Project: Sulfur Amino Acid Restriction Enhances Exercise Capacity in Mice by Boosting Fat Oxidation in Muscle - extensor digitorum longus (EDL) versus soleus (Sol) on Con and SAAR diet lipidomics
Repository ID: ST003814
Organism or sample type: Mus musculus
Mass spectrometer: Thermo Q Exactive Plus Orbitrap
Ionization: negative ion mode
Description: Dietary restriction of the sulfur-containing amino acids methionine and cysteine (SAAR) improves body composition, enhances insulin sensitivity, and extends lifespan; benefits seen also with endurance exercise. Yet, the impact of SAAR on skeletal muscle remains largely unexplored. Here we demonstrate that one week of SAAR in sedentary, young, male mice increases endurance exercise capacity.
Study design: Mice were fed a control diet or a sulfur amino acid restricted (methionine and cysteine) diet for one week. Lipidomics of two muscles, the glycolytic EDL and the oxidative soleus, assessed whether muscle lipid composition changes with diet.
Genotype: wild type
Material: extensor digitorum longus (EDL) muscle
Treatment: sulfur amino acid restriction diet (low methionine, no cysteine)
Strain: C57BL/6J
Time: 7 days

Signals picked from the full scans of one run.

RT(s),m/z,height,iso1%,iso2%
605,302.387,2.3e5,-,-
605,829.630,1.7e5,59,-
605,337.194,1.6e5,-,-
605,239.121,1.5e5,-,-
605,507.441,1.5e5,-,-
605,375.290,1.4e5,-,-
605,860.447,1.1e5,-,-
605,425.327,1.1e5,-,-
605,993.788,1.0e5,68,-
605,558.438,8.8e4,-,-
605,493.426,8.8e4,-,-
605,831.644,8.8e4,-,-
605,818.633,8.7e4,-,-
607,831.555,4.7e5,70,-
607,965.759,4.7e5,61,28
607,806.607,3.9e5,55,19
607,760.294,3.4e5,46,-
607,789.636,3.2e5,60,-
607,763.273,2.6e5,51,-
607,367.321,2.5e5,-,-
607,997.764,2.4e5,65,-
607,537.452,2.3e5,43,-
607,736.220,2.3e5,51,37
607,335.220,1.9e5,-,-
607,481.298,1.7e5,-,-
607,834.602,1.6e5,-,-
607,379.229,1.6e5,-,-
607,805.611,1.5e5,-,-
607,823.623,1.3e5,52,-
607,817.541,1.3e5,-,-
607,835.505,1.2e5,-,-
607,484.084,1.2e5,-,-
607,253.347,8.7e4,-,-
607,579.463,8.5e4,-,-
607,788.620,8.4e4,-,-
608,779.588,6.2e5,-,-
608,941.829,4.8e5,56,22
608,425.400,2.9e5,31,-
608,495.442,2.4e5,-,-
608,758.976,1.7e5,52,-
608,555.443,1.7e5,-,-
608,761.946,1.6e5,49,-
608,525.452,1.5e5,40,-
608,795.587,1.4e5,-,-
608,817.583,1.3e5,-,-
608,734.961,1.3e5,-,-
608,567.463,1.2e5,-,-
608,803.615,1.1e5,-,-
608,405.300,1.1e5,-,-
608,543.441,1.0e5,-,-
609,610.409,3.2e5,38,-
609,778.592,2.5e5,-,-
609,425.218,1.8e5,-,-
609,831.491,1.4e5,51,-
609,877.484,1.0e5,-,-
609,401.130,8.3e4,-,-
611,291.233,1.6e5,-,-
611,319.228,1.1e5,-,-
611,785.448,1.1e5,-,-
611,848.443,9.8e4,-,-
611,505.426,9.8e4,-,-
612,499.364,8.4e5,30,-
612,372.291,7.5e5,30,-
612,562.360,1.1e5,-,-
614,421.369,3.6e5,39,-
614,282.252,1.5e5,-,-
614,641.427,1.1e5,-,-
614,855.489,8.7e4,-,-
615,389.306,1.1e5,-,-
618,459.361,3.3e5,29,31
618,846.550,1.8e5,52,-
618,335.179,1.2e5,-,-
618,711.449,1.1e5,-,-
618,293.249,1.0e5,-,-
618,526.252,8.3e4,-,-
619,323.221,5.7e5,18,-
619,505.388,1.6e5,35,-
619,486.380,1.3e5,-,-
619,405.224,8.6e4,-,-
621,386.328,4.4e5,25,-
621,327.254,3.4e5,23,-
621,956.587,1.5e5,54,-
621,713.584,1.2e5,67,-
621,749.561,9.4e4,-,-
621,776.580,8.5e4,-,-
622,733.566,2.4e5,58,-
622,761.590,2.0e5,-,-
622,894.550,1.2e5,45,-
623,493.426,5.6e5,36,-
623,757.611,3.5e5,55,-
623,439.416,1.7e5,28,-
623,655.443,1.7e5,44,-
623,556.422,1.4e5,-,-
623,397.332,1.4e5,-,-
623,822.551,1.4e5,58,-
623,467.374,1.3e5,-,-
623,489.343,8.4e4,-,-
625,497.291,2.9e5,33,-
625,368.316,1.0e5,-,-
626,409.236,3.8e5,23,-
626,283.243,2.3e5,-,-
626,963.584,1.4e5,51,-
626,337.194,1.1e5,-,-
628,461.348,3.0e5,27,-
628,975.547,2.6e5,69,-
628,349.158,2.2e5,24,-
628,776.618,1.5e5,52,-
628,773.641,1.2e5,53,-
628,979.845,1.2e5,60,-
628,435.384,1.0e5,-,-
628,341.306,9.8e4,-,-
629,361.236,5.1e5,22,-
629,854.519,4.9e5,49,28
629,433.332,1.4e5,-,-
629,387.026,9.7e4,-,-
629,584.453,9.2e4,-,-
629,872.566,8.9e4,-,-
631,732.294,3.1e5,36,-
631,482.068,2.6e5,27,62
631,223.028,2.1e5,-,-
631,746.169,2.0e5,62,52
631,339.233,1.1e5,-,-
631,219.845,9.1e4,-,-
632,242.176,3.9e5,-,-
632,295.264,3.8e5,22,-
632,836.509,1.4e5,45,-
632,719.149,1.3e5,-,-
632,720.151,1.0e5,-,-
632,721.147,1.0e5,58,-
633,315.233,7.1e5,22,-
633,661.469,3.6e5,47,-
633,467.410,3.2e5,31,-
633,743.474,1.0e5,41,-
633,313.078,9.5e4,-,-
635,427.234,7.4e5,28,-
635,763.466,6.8e5,61,32
635,770.663,2.1e5,43,-
635,767.688,1.8e5,51,-
635,637.469,1.6e5,42,-
635,444.225,1.3e5,-,-
635,471.260,1.1e5,-,-
635,380.989,1.0e5,-,-
636,861.501,3.7e5,52,20
636,669.459,3.6e5,44,-
636,415.322,1.4e5,-,-
638,341.270,7.6e5,22,-
638,755.475,6.8e5,53,16
638,791.451,6.4e5,49,39
638,818.468,4.7e5,49,12
638,220.147,4.5e5,13,-
638,581.479,2.7e5,43,-
638,751.308,2.3e5,-,-
638,670.409,1.2e5,-,-
638,920.566,9.5e4,58,-
638,614.464,8.8e4,-,-
639,551.468,2.3e5,42,-
639,665.500,1.6e5,49,-
639,383.353,1.1e5,-,-
640,523.473,2.7e5,51,-
640,949.604,1.9e5,65,-
640,766.614,1.8e5,-,-
640,887.619,1.7e5,74,-
640,341.248,1.4e5,-,-
642,753.280,3.3e5,36,-
642,507.442,1.3e5,-,-
642,371.220,1.3e5,-,-
642,737.285,1.2e5,-,-
642,586.469,1.1e5,-,-
642,679.982,9.5e4,-,-
642,710.266,9.3e4,-,-
642,425.364,8.9e4,-,-
642,651.521,8.7e4,-,-
643,699.190,5.6e5,43,71
643,443.194,1.6e5,-,-
643,580.116,1.1e5,-,-
643,502.297,1.0e5,-,-
645,467.239,6.3e5,26,-
645,399.221,4.8e5,25,-
645,519.312,4.3e5,45,-
645,607.474,4.0e5,48,26
645,441.267,2.6e5,30,-
645,711.458,2.5e5,49,-
645,532.213,1.8e5,37,-
645,999.560,1.6e5,-,-
645,483.314,1.6e5,-,-
645,549.242,1.6e5,46,-
645,416.317,1.5e5,-,-
645,587.504,1.3e5,-,-
645,994.522,1.2e5,66,-
645,735.314,1.1e5,-,-
645,955.677,1.0e5,83,-
645,623.525,9.3e4,-,-
645,539.468,9.0e4,-,-
645,978.526,8.5e4,83,-
646,361.192,4.6e5,26,27
646,388.210,2.8e5,-,-
646,304.405,1.7e5,-,-
646,439.379,1.4e5,-,-
646,543.332,1.4e5,-,-
646,751.576,1.2e5,-,-
